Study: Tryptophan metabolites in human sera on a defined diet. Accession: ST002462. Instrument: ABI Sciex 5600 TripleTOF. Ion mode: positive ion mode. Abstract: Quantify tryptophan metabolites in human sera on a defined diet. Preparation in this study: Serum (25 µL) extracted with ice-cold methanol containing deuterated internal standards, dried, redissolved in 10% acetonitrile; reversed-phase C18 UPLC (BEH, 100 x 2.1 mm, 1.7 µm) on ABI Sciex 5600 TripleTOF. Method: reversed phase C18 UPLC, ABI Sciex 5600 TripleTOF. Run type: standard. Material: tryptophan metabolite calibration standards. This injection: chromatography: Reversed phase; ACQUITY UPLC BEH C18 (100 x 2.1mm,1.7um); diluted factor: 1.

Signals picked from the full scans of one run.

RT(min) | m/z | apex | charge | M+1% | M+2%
11.27 | 104.019 | 1.6e2 | - | - | -
11.27 | 127.089 | 1.6e2 | - | - | -
11.27 | 116.980 | 1.5e2 | - | - | -
11.27 | 133.042 | 1.3e2 | - | - | -
11.27 | 155.087 | 1.3e2 | - | - | -
11.27 | 183.158 | 9.6e1 | - | - | -
11.27 | 267.189 | 8.7e1 | - | - | -
11.27 | 224.095 | 8.0e1 | - | - | -
11.27 | 173.998 | 7.0e1 | - | - | -
11.27 | 87.051 | 6.6e1 | - | - | -
11.27 | 201.991 | 5.1e1 | - | - | -
11.31 | 85.001 | 1.5e2 | - | - | -
11.31 | 53.847 | 1.2e2 | - | - | -
11.31 | 68.998 | 1.1e2 | - | - | -
11.31 | 79.005 | 1.0e2 | - | - | -
11.31 | 109.076 | 9.4e1 | - | - | -
11.31 | 74.065 | 8.7e1 | - | - | -
11.31 | 223.158 | 8.0e1 | - | - | -
11.31 | 100.120 | 6.2e1 | - | - | -
11.31 | 195.141 | 5.4e1 | - | - | -
11.31 | 120.093 | 3.9e1 | - | - | -
11.31 | 80.946 | 3.9e1 | - | - | -
11.39 | 107.095 | 1.3e2 | - | - | -
11.39 | 135.958 | 1.2e2 | - | - | -
11.39 | 111.054 | 8.5e1 | - | - | -
11.39 | 275.194 | 6.6e1 | - | - | -
11.39 | 168.088 | 5.4e1 | - | - | -
11.39 | 155.987 | 5.1e1 | - | - | -
11.42 | 163.128 | 2.2e2 | - | - | -
11.42 | 281.207 | 1.6e2 | - | - | -
11.42 | 155.093 | 1.4e2 | - | - | -
11.42 | 121.039 | 1.2e2 | - | - | -
11.42 | 96.053 | 1.2e2 | - | - | -
11.42 | 209.961 | 9.5e1 | - | - | -
11.46 | 245.107 | 1.1e2 | - | - | -
11.46 | 195.095 | 4.8e1 | - | - | -
11.50 | 336.172 | 2.3e2 | - | - | -
11.50 | 303.922 | 2.2e2 | - | - | -
11.50 | 179.125 | 2.0e2 | - | - | -
11.50 | 129.080 | 1.9e2 | - | - | -
11.50 | 371.150 | 1.8e2 | - | - | -
11.50 | 151.127 | 1.8e2 | - | - | -
11.50 | 99.958 | 1.7e2 | - | - | -
11.50 | 201.031 | 1.7e2 | - | - | -
11.50 | 193.106 | 1.7e2 | - | - | -
11.50 | 241.133 | 1.7e2 | - | - | -
11.50 | 110.019 | 1.6e2 | - | - | -
11.50 | 146.947 | 1.5e2 | - | - | -
11.50 | 237.137 | 1.5e2 | - | - | -
11.50 | 151.091 | 1.4e2 | - | - | -
11.50 | 191.127 | 1.4e2 | - | - | -
11.50 | 137.110 | 1.4e2 | - | - | -
11.50 | 100.942 | 1.4e2 | - | - | -
11.50 | 141.081 | 1.3e2 | - | - | -
11.50 | 127.051 | 1.3e2 | - | - | -
11.50 | 201.098 | 1.3e2 | - | - | -
11.50 | 102.963 | 1.3e2 | - | - | -
11.50 | 207.161 | 1.3e2 | - | - | -
11.50 | 161.114 | 1.2e2 | - | - | -
11.50 | 152.086 | 1.2e2 | - | - | -
11.50 | 138.141 | 1.2e2 | - | - | -
11.50 | 98.068 | 1.2e2 | - | - | -
11.50 | 177.111 | 1.2e2 | - | - | -
11.50 | 118.948 | 1.1e2 | - | - | -
11.50 | 143.096 | 1.0e2 | - | - | -
11.50 | 121.076 | 9.6e1 | - | - | -
11.50 | 119.098 | 9.5e1 | - | - | -
11.50 | 115.102 | 9.4e1 | - | - | -
11.50 | 185.006 | 8.9e1 | - | - | -
11.50 | 147.059 | 7.9e1 | - | - | -
11.50 | 141.106 | 7.3e1 | - | - | -
11.50 | 189.149 | 7.2e1 | - | - | -
11.58 | 178.142 | 1.9e2 | - | - | -
11.58 | 192.161 | 1.6e2 | - | - | -
11.58 | 349.234 | 1.3e2 | - | - | -
11.58 | 93.077 | 1.3e2 | - | - | -
11.58 | 153.143 | 1.0e2 | - | - | -
11.58 | 171.167 | 8.5e1 | - | - | -
11.58 | 97.074 | 5.7e1 | - | - | -
11.58 | 175.057 | 4.9e1 | - | - | -
11.69 | 371.363 | 1.3e2 | - | - | -
11.69 | 98.992 | 5.9e1 | - | - | -
11.73 | 101.951 | 2.2e2 | - | - | -
11.73 | 302.181 | 2.1e2 | - | - | -
11.73 | 121.113 | 2.1e2 | - | - | -
11.73 | 125.998 | 1.8e2 | - | - | -
11.73 | 141.995 | 1.7e2 | - | - | -
11.73 | 102.100 | 1.7e2 | - | - | -
11.73 | 135.131 | 1.6e2 | - | - | -
11.73 | 160.978 | 1.6e2 | - | - | -
11.73 | 144.081 | 1.5e2 | - | - | -
11.73 | 125.106 | 1.5e2 | - | - | -
11.73 | 267.187 | 1.5e2 | - | - | -
11.73 | 81.057 | 1.5e2 | - | - | -
11.73 | 234.009 | 1.4e2 | - | - | -
11.73 | 129.983 | 1.4e2 | - | - | -
11.73 | 194.183 | 1.4e2 | - | - | -
11.73 | 215.917 | 1.1e2 | - | - | -
11.73 | 104.079 | 1.0e2 | - | - | -
11.73 | 130.098 | 8.4e1 | - | - | -
11.73 | 138.141 | 6.5e1 | - | - | -
11.77 | 72.087 | 4.9e1 | - | - | -
11.81 | 243.148 | 9.0e1 | - | - | -
11.81 | 172.117 | 7.6e1 | - | - | -
11.81 | 217.884 | 7.4e1 | - | - | -
11.81 | 165.083 | 7.4e1 | - | - | -
11.81 | 177.075 | 5.7e1 | - | - | -
11.81 | 88.083 | 5.4e1 | - | - | -
11.85 | 253.210 | 1.4e2 | - | - | -
11.85 | 128.086 | 1.2e2 | - | - | -
11.85 | 209.105 | 9.6e1 | - | - | -
11.85 | 353.358 | 7.9e1 | - | - | -
11.85 | 115.086 | 7.5e1 | - | - | -
11.85 | 200.117 | 4.9e1 | - | - | -
11.88 | 146.140 | 2.3e2 | - | - | -
11.88 | 230.088 | 2.0e2 | - | - | -
11.88 | 182.982 | 1.7e2 | - | - | -
11.88 | 183.121 | 1.6e2 | - | - | -
11.88 | 277.132 | 1.6e2 | - | - | -
11.88 | 181.143 | 1.1e2 | - | - | -
11.88 | 207.162 | 8.1e1 | - | - | -
11.88 | 157.138 | 7.1e1 | - | - | -
11.88 | 186.243 | 6.7e1 | - | - | -
11.92 | 187.082 | 1.2e2 | - | - | -
11.92 | 197.174 | 7.8e1 | - | - | -
11.92 | 259.157 | 6.8e1 | - | - | -
11.92 | 127.125 | 6.6e1 | - | - | -
11.96 | 209.140 | 2.1e2 | - | - | -
11.96 | 171.100 | 2.0e2 | - | - | -
11.96 | 223.195 | 1.9e2 | - | - | -
11.96 | 139.125 | 1.7e2 | - | - | -
11.96 | 131.964 | 1.7e2 | - | - | -
11.96 | 179.163 | 1.6e2 | - | - | -
11.96 | 265.209 | 1.6e2 | - | - | -
11.96 | 95.094 | 1.5e2 | - | - | -
11.96 | 167.088 | 1.5e2 | - | - | -
11.96 | 147.129 | 1.4e2 | - | - | -
11.96 | 323.191 | 1.4e2 | - | - | -
11.96 | 111.090 | 1.3e2 | - | - | -
11.96 | 191.127 | 1.3e2 | - | - | -
11.96 | 135.094 | 1.2e2 | - | - | -
11.96 | 107.095 | 1.2e2 | - | - | -
11.96 | 139.053 | 1.2e2 | - | - | -
11.96 | 135.057 | 1.2e2 | - | - | -
11.96 | 203.125 | 1.1e2 | - | - | -
11.96 | 239.154 | 1.1e2 | - | - | -
11.96 | 249.177 | 1.0e2 | - | - | -
11.96 | 327.118 | 1.0e2 | - | - | -
11.96 | 159.131 | 9.7e1 | - | - | -
11.96 | 131.131 | 9.7e1 | - | - | -
11.96 | 156.114 | 9.6e1 | - | - | -
11.96 | 169.140 | 9.5e1 | - | - | -
11.96 | 275.921 | 9.1e1 | - | - | -
11.96 | 351.220 | 8.9e1 | - | - | -
11.96 | 393.344 | 8.7e1 | - | - | -
11.96 | 263.192 | 8.4e1 | - | - | -
11.96 | 101.948 | 7.8e1 | - | - | -
11.96 | 120.093 | 7.6e1 | - | - | -
11.96 | 105.964 | 7.6e1 | - | - | -
11.96 | 207.128 | 6.4e1 | - | - | -
12.00 | 130.100 | 5.9e1 | - | - | -
12.04 | 172.190 | 1.4e2 | - | - | -
12.04 | 192.160 | 1.0e2 | - | - | -
12.08 | 247.161 | 9.8e1 | - | - | -
12.08 | 64.009 | 4.5e1 | - | - | -
12.11 | 116.975 | 1.2e2 | - | - | -
12.11 | 141.083 | 7.8e1 | - | - | -
12.15 | 159.981 | 1.8e2 | - | - | -
12.15 | 274.122 | 9.1e1 | - | - | -
12.15 | 144.079 | 6.3e1 | - | - | -
12.19 | 227.154 | 9.9e1 | - | - | -
12.19 | 113.070 | 8.8e1 | - | - | -
12.19 | 119.968 | 6.9e1 | - | - | -
12.19 | 138.143 | 6.8e1 | - | - | -
12.19 | 166.104 | 6.2e1 | - | - | -
12.23 | 234.119 | 1.4e2 | - | - | -
12.23 | 295.190 | 1.3e2 | - | - | -
12.23 | 235.160 | 1.2e2 | - | - | -
12.23 | 268.136 | 8.9e1 | - | - | -
12.23 | 266.206 | 8.3e1 | - | - | -
12.23 | 226.979 | 7.4e1 | - | - | -
12.23 | 214.114 | 5.8e1 | - | - | -
12.23 | 86.102 | 4.9e1 | - | - | -
12.23 | 92.015 | 3.6e1 | - | - | -
12.27 | 300.182 | 2.0e2 | - | - | -
12.27 | 267.189 | 2.0e2 | - | - | -
12.27 | 275.195 | 2.0e2 | - | - | -
12.27 | 181.106 | 1.6e2 | - | - | -
12.27 | 241.134 | 1.5e2 | - | - | -
12.27 | 279.156 | 1.1e2 | - | - | -
12.27 | 268.219 | 9.6e1 | - | - | -
12.27 | 199.193 | 9.2e1 | - | - | -
12.27 | 175.996 | 8.9e1 | - | - | -
12.27 | 172.011 | 8.0e1 | - | - | -
12.27 | 154.983 | 7.1e1 | - | - | -
12.27 | 137.145 | 6.9e1 | - | - | -
12.27 | 240.226 | 6.7e1 | - | - | -
12.27 | 138.071 | 6.4e1 | - | - | -
12.27 | 191.089 | 6.0e1 | - | - | -
12.27 | 137.978 | 5.1e1 | - | - | -
